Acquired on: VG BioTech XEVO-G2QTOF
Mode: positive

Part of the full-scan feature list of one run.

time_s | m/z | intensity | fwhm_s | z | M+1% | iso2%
159 | 139.040 | 3.3e2 | 3 | - | - | -
159 | 110.020 | 4.0e2 | 2 | - | - | -
159 | 193.071 | 6.0e2 | 1 | - | - | -
159 | 354.109 | 3.6e2 | 1 | - | - | -
159 | 762.137 | 2.9e2 | 1 | - | - | -
159 | 760.082 | 3.2e2 | 1 | - | - | -
159 | 409.017 | 3.9e2 | 2 | - | - | -
160 | 394.057 | 5.1e2 | 1 | - | - | -
160 | 398.147 | 4.1e2 | 1 | - | - | -
160 | 400.170 | 4.1e2 | 1 | - | - | -
160 | 182.054 | 3.3e2 | 1 | - | - | -
160 | 763.114 | 6.1e2 | 2 | - | - | -
160 | 761.100 | 3.7e2 | 1 | - | - | -
160 | 747.153 | 3.1e2 | 1 | - | - | -
160 | 354.093 | 5.6e2 | 3 | - | - | -
160 | 400.154 | 5.1e2 | 1 | - | - | -
160 | 763.102 | 4.0e2 | 1 | - | - | -
160 | 398.143 | 6.0e2 | 1 | 1 | 18 | -
160 | 551.125 | 5.2e2 | 4 | 2 | 53 | -
160 | 248.125 | 5.1e2 | 1 | - | - | -
160 | 325.099 | 4.0e2 | 1 | - | - | -
160 | 601.088 | 3.6e2 | 3 | - | - | -
160 | 1119.218 | 3.1e2 | 1 | - | - | -
161 | 728.671 | 3.9e2 | 1 | - | - | -
161 | 1114.184 | 4.6e2 | 2 | - | - | -
161 | 500.132 | 3.0e2 | 1 | - | - | -
161 | 135.044 | 4.5e2 | 4 | - | - | -
161 | 728.169 | 4.1e2 | 2 | - | - | -
161 | 182.051 | 3.7e2 | 1 | - | - | -
161 | 1115.187 | 6.5e2 | 1 | - | - | -
161 | 763.118 | 6.3e2 | 2 | 1 | 32 | -
161 | 408.014 | 2.9e2 | 0 | - | - | -
161 | 517.139 | 5.4e2 | 3 | - | - | -
161 | 1471.277 | 2.9e2 | 2 | 1 | 105 | -
161 | 401.164 | 2.8e2 | 1 | - | - | -
161 | 515.120 | 7.3e2 | 4 | 1 | 27 | -
161 | 183.067 | 2.9e2 | 1 | - | - | -
162 | 354.099 | 4.8e2 | 1 | - | - | -
162 | 335.073 | 3.8e2 | 2 | - | - | -
162 | 1114.196 | 3.4e2 | 1 | - | - | -
162 | 707.184 | 4.9e2 | 3 | - | - | -
162 | 141.957 | 3.8e2 | 2 | - | - | -
162 | 728.178 | 2.9e2 | 2 | 1 | 67 | -
162 | 497.114 | 4.6e2 | 2 | - | - | -
162 | 709.187 | 4.3e2 | 1 | - | - | -
162 | 400.154 | 6.3e2 | 1 | - | - | -
162 | 691.177 | 5.0e2 | 1 | - | - | -
162 | 497.097 | 4.6e2 | 1 | - | - | -
162 | 515.112 | 4.6e2 | 1 | - | - | -
162 | 707.176 | 4.1e2 | 1 | - | - | -
162 | 288.019 | 5.0e2 | 2 | - | - | -
162 | 377.084 | 4.2e2 | 1 | - | - | -
162 | 335.078 | 4.3e2 | 1 | - | - | -
162 | 517.125 | 3.8e2 | 2 | - | - | -
163 | 747.157 | 4.2e2 | 1 | - | - | -
163 | 871.234 | 2.9e2 | 1 | 1 | 50 | -
163 | 762.101 | 5.8e2 | 3 | - | - | -
163 | 288.015 | 4.9e2 | 2 | - | - | -
163 | 395.055 | 4.0e2 | 1 | 1 | 16 | -
163 | 728.671 | 3.3e2 | 2 | - | - | -
163 | 158.963 | 3.0e2 | 1 | - | - | -
163 | 354.092 | 6.0e2 | 3 | - | - | -
163 | 400.167 | 5.4e2 | 1 | - | - | -
163 | 763.131 | 3.1e2 | 1 | - | - | -
163 | 551.128 | 6.9e2 | 1 | - | - | -
163 | 182.985 | 3.1e2 | 3 | - | - | -
164 | 692.192 | 5.2e2 | 1 | - | - | -
164 | 762.128 | 3.4e2 | 2 | - | - | -
164 | 1116.184 | 6.1e2 | 3 | 1 | 61 | -
164 | 763.105 | 4.2e2 | 1 | - | - | -
164 | 1115.180 | 3.1e2 | 1 | - | - | -
164 | 601.076 | 3.1e2 | 1 | - | - | -
164 | 266.163 | 4.0e2 | 1 | - | - | -
164 | 692.208 | 4.7e2 | 1 | - | - | -
164 | 709.204 | 4.3e2 | 1 | - | - | -
165 | 447.122 | 3.7e2 | 1 | - | - | -
165 | 266.161 | 3.5e2 | 1 | - | - | -
165 | 179.036 | 4.4e2 | 1 | - | - | -
165 | 128.953 | 3.2e2 | 1 | - | - | -
165 | 517.128 | 3.6e2 | 3 | - | - | -
165 | 182.985 | 3.8e2 | 0 | - | - | -
165 | 408.016 | 3.8e2 | 1 | - | - | -
165 | 202.951 | 5.5e2 | 1 | - | - | -
165 | 128.948 | 3.1e2 | 1 | - | - | -
166 | 515.114 | 3.8e2 | 2 | - | - | -
166 | 517.146 | 3.6e2 | 1 | - | - | -
166 | 707.176 | 3.6e2 | 1 | - | - | -
166 | 325.086 | 2.9e2 | 1 | - | - | -
167 | 709.202 | 3.6e2 | 2 | - | - | -
167 | 353.084 | 3.2e2 | 1 | - | - | -
167 | 325.090 | 3.3e2 | 1 | - | - | -
167 | 393.056 | 6.7e2 | 1 | - | - | -
167 | 202.949 | 3.6e2 | 0 | - | - | -
167 | 265.156 | 3.5e2 | 1 | - | - | -
168 | 209.089 | 4.1e2 | 1 | - | - | -
168 | 141.959 | 4.7e2 | 2 | - | - | -
168 | 146.061 | 4.2e2 | 3 | - | - | -
168 | 169.977 | 4.2e2 | 4 | - | - | -
168 | 162.055 | 5.9e2 | 2 | - | - | -
169 | 128.953 | 4.5e2 | 1 | - | - | -
169 | 206.101 | 4.2e2 | 0 | - | - | -
169 | 393.067 | 3.5e2 | 1 | - | - | -
169 | 691.178 | 4.5e2 | 1 | - | - | -
169 | 154.991 | 3.8e2 | 1 | - | - | -
169 | 169.978 | 4.6e2 | 1 | - | - | -
170 | 691.193 | 3.3e2 | 2 | 1 | 50 | -
170 | 231.175 | 3.2e2 | 1 | - | - | -
170 | 186.957 | 3.8e2 | 1 | - | - | -
170 | 181.051 | 3.5e2 | 3 | - | - | -
170 | 182.986 | 3.3e2 | 1 | - | - | -
170 | 281.099 | 3.1e2 | 1 | - | - | -
170 | 344.110 | 2.9e2 | 1 | - | - | -
170 | 709.192 | 3.1e2 | 1 | - | - | -
170 | 231.168 | 3.1e2 | 1 | - | - | -
170 | 393.050 | 3.1e2 | 2 | - | - | -
170 | 164.041 | 5.1e2 | 2 | - | - | -
170 | 202.952 | 4.6e2 | 5 | - | - | -
170 | 341.084 | 4.7e2 | 0 | - | - | -
170 | 691.172 | 2.9e2 | 2 | - | - | -
171 | 344.113 | 5.2e2 | 1 | - | - | -
171 | 393.058 | 5.0e2 | 1 | - | - | -
171 | 337.092 | 3.3e2 | 4 | - | - | -
171 | 341.088 | 6.3e2 | 1 | - | - | -
171 | 231.173 | 3.6e2 | 1 | - | - | -
171 | 709.198 | 2.9e2 | 2 | - | - | -
171 | 130.966 | 5.9e2 | 5 | - | - | -
171 | 393.066 | 4.0e2 | 1 | - | - | -
172 | 188.074 | 2.9e2 | 1 | - | - | -
172 | 266.153 | 3.6e2 | 1 | - | - | -
172 | 177.057 | 4.4e2 | 3 | - | - | -
172 | 171.992 | 3.0e2 | 4 | - | - | -
172 | 242.138 | 2.8e2 | 1 | - | - | -
172 | 164.042 | 3.0e2 | 1 | - | - | -
173 | 266.158 | 7.4e2 | 2 | - | - | -
173 | 775.224 | 5.5e2 | 1 | - | - | -
173 | 182.984 | 3.9e2 | 2 | - | - | -
173 | 177.053 | 4.2e2 | 2 | - | - | -
173 | 186.954 | 4.3e2 | 1 | - | - | -
173 | 169.976 | 6.6e2 | 1 | - | - | -
173 | 627.169 | 3.3e2 | 1 | - | - | -
174 | 355.106 | 4.9e2 | 1 | - | - | -
174 | 320.156 | 4.3e2 | 1 | - | - | -
174 | 111.020 | 4.1e2 | 2 | - | - | -
174 | 242.145 | 3.3e2 | 1 | - | - | -
174 | 691.197 | 5.0e2 | 1 | 1 | 38 | -
174 | 775.236 | 4.6e2 | 0 | - | - | -
174 | 709.210 | 4.4e2 | 1 | 1 | 27 | -
174 | 465.103 | 6.4e2 | 2 | - | - | -
175 | 691.186 | 7.0e2 | 2 | - | - | -
175 | 110.020 | 4.9e2 | 1 | - | - | -
175 | 319.146 | 7.5e2 | 1 | - | - | -
175 | 406.084 | 2.8e2 | 2 | - | - | -
175 | 709.194 | 7.4e2 | 1 | - | - | -
176 | 709.205 | 6.6e2 | 1 | - | - | -
176 | 776.220 | 5.0e2 | 1 | - | - | -
176 | 169.976 | 5.0e2 | 1 | - | - | -
177 | 141.957 | 3.2e2 | 1 | - | - | -
177 | 517.137 | 4.4e2 | 2 | 1 | 27 | -
177 | 611.161 | 3.3e2 | 2 | - | - | -
177 | 515.116 | 3.5e2 | 2 | - | - | -
177 | 319.148 | 3.3e2 | 1 | - | - | -
177 | 517.123 | 3.5e2 | 1 | - | - | -
177 | 691.194 | 4.0e2 | 1 | - | - | -
178 | 128.950 | 5.0e2 | 1 | - | - | -
178 | 355.095 | 3.5e2 | 1 | - | - | -
178 | 165.091 | 3.6e2 | 2 | - | - | -
179 | 709.206 | 3.1e2 | 1 | - | - | -
179 | 202.951 | 3.9e2 | 4 | - | - | -
179 | 186.956 | 4.5e2 | 2 | - | - | -
180 | 171.991 | 3.0e2 | 3 | - | - | -
180 | 141.958 | 2.9e2 | 3 | - | - | -
180 | 186.953 | 3.6e2 | 1 | - | - | -
181 | 325.070 | 3.7e2 | 3 | - | - | -
181 | 169.977 | 5.4e2 | 4 | - | - | -
181 | 377.057 | 3.7e2 | 1 | - | - | -
182 | 773.221 | 4.0e2 | 1 | - | - | -
182 | 130.156 | 3.6e2 | 1 | - | - | -
182 | 612.168 | 5.2e2 | 0 | - | - | -
182 | 325.055 | 3.4e2 | 1 | - | - | -
183 | 811.139 | 3.0e2 | 1 | - | - | -
183 | 795.171 | 5.7e2 | 1 | 1 | 20 | -
183 | 760.227 | 7.2e2 | 2 | - | - | -
183 | 596.174 | 4.4e2 | 1 | - | - | -
183 | 182.986 | 3.0e2 | 1 | - | - | -
183 | 393.058 | 3.2e2 | 2 | - | - | -
183 | 795.151 | 2.9e2 | 2 | - | - | -
183 | 760.238 | 6.5e2 | 1 | 1 | 19 | -
184 | 595.180 | 6.9e2 | 1 | - | - | -
184 | 612.147 | 4.5e2 | 1 | - | - | -
184 | 339.111 | 3.8e2 | 1 | - | - | -
184 | 339.098 | 4.5e2 | 1 | - | - | -
184 | 325.045 | 3.3e2 | 1 | 1 | 34 | -
184 | 920.275 | 3.1e2 | 2 | - | - | -
184 | 186.958 | 3.0e2 | 1 | - | - | -
184 | 164.044 | 5.6e2 | 2 | - | - | -
185 | 175.145 | 5.1e2 | 2 | - | - | -
185 | 175.150 | 4.7e2 | 2 | - | - | -
185 | 181.085 | 3.9e2 | 3 | - | - | -
185 | 111.019 | 3.5e2 | 1 | - | - | -
185 | 393.050 | 6.6e2 | 1 | - | - | -
